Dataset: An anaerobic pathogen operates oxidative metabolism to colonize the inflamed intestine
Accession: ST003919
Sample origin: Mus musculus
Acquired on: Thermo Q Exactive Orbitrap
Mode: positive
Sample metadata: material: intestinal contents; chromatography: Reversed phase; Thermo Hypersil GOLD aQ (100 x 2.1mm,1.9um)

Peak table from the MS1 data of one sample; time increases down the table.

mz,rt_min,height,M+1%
84.081,23.41,5.1e6,-
80.050,23.42,1.5e6,-
84.081,23.43,5.2e6,7
102.034,23.43,1.1e6,-
92.037,23.43,1.0e6,-
84.081,23.44,5.8e6,-
83.061,23.47,2.0e6,-
83.061,23.48,1.8e6,1
111.020,23.48,1.8e6,-
80.050,23.48,1.6e6,8
92.037,23.48,1.0e6,-
118.086,23.49,1.6e6,-
87.081,23.49,8.1e5,-
80.050,23.50,1.6e6,-
118.086,23.51,1.7e6,-
84.081,23.51,5.9e6,-
90.526,23.51,1.5e6,-
80.050,23.52,1.7e6,-
83.061,23.53,1.8e6,-
111.020,23.53,1.6e6,-
102.034,23.53,1.3e6,-
118.086,23.54,1.7e6,-
84.081,23.54,5.5e6,6
84.081,23.56,5.7e6,6
80.050,23.56,1.6e6,-
84.081,23.57,5.5e6,6
90.526,23.57,1.4e6,-
111.020,23.57,1.7e6,-
92.037,23.59,1.0e6,-
118.086,23.60,1.7e6,-
84.081,23.61,5.8e6,-
83.061,23.61,2.0e6,-
102.034,23.61,1.3e6,-
84.081,23.62,5.8e6,-
111.020,23.62,1.7e6,-
90.526,23.62,1.4e6,-
118.086,23.63,1.7e6,-
84.081,23.63,6.0e6,6
84.081,23.64,5.9e6,6
338.342,23.66,4.4e6,25
111.020,23.67,1.7e6,-
92.037,23.67,1.1e6,-
102.034,23.67,1.1e6,-
118.086,23.68,1.9e6,-
162.076,23.68,8.2e5,-
83.061,23.69,1.6e6,-
162.076,23.70,8.5e5,-
513.319,23.70,1.0e6,-
84.081,23.71,5.5e6,-
83.061,23.71,1.7e6,-
102.034,23.72,1.0e6,-
118.086,23.73,2.1e6,-
83.061,23.74,1.7e6,-
80.050,23.74,1.4e6,-
84.081,23.75,5.4e6,-
84.081,23.76,5.5e6,0
118.086,23.76,2.1e6,-
83.061,23.76,1.7e6,-
84.081,23.78,5.4e6,-
80.050,23.79,1.3e6,-
84.081,23.80,5.7e6,-
92.037,23.80,9.7e5,-
111.020,23.81,1.2e6,-
84.081,23.82,5.5e6,-
84.081,23.84,5.5e6,-
118.086,23.84,1.7e6,-
83.061,23.85,1.8e6,-
84.081,23.85,5.8e6,-
111.020,23.86,1.3e6,-
92.037,23.86,1.0e6,-
90.526,23.87,1.1e6,-
80.050,23.87,1.3e6,-
84.081,23.89,5.8e6,-
90.526,23.89,1.1e6,-
80.050,23.91,1.2e6,-
118.086,23.93,1.9e6,-
118.086,23.95,1.9e6,-
84.081,23.95,5.7e6,-
90.526,23.96,1.0e6,-
110.020,23.96,1.0e6,-
118.086,23.99,1.7e6,-
84.081,24.00,5.9e6,-
90.526,24.02,1.1e6,-
84.081,24.03,6.7e6,-
80.050,24.03,1.2e6,-
111.020,24.03,1.0e6,1
83.061,24.03,1.8e6,-
84.081,24.03,6.4e6,-
118.086,24.04,1.8e6,-
80.050,24.05,1.1e6,-
118.086,24.06,1.9e6,-
83.061,24.06,1.9e6,-
111.020,24.06,1.0e6,-
90.526,24.07,9.6e5,-
84.081,24.07,6.4e6,-
84.081,24.08,5.9e6,-
90.526,24.09,9.6e5,-
118.086,24.09,1.7e6,-
111.020,24.09,8.8e5,-
84.081,24.10,6.1e6,0
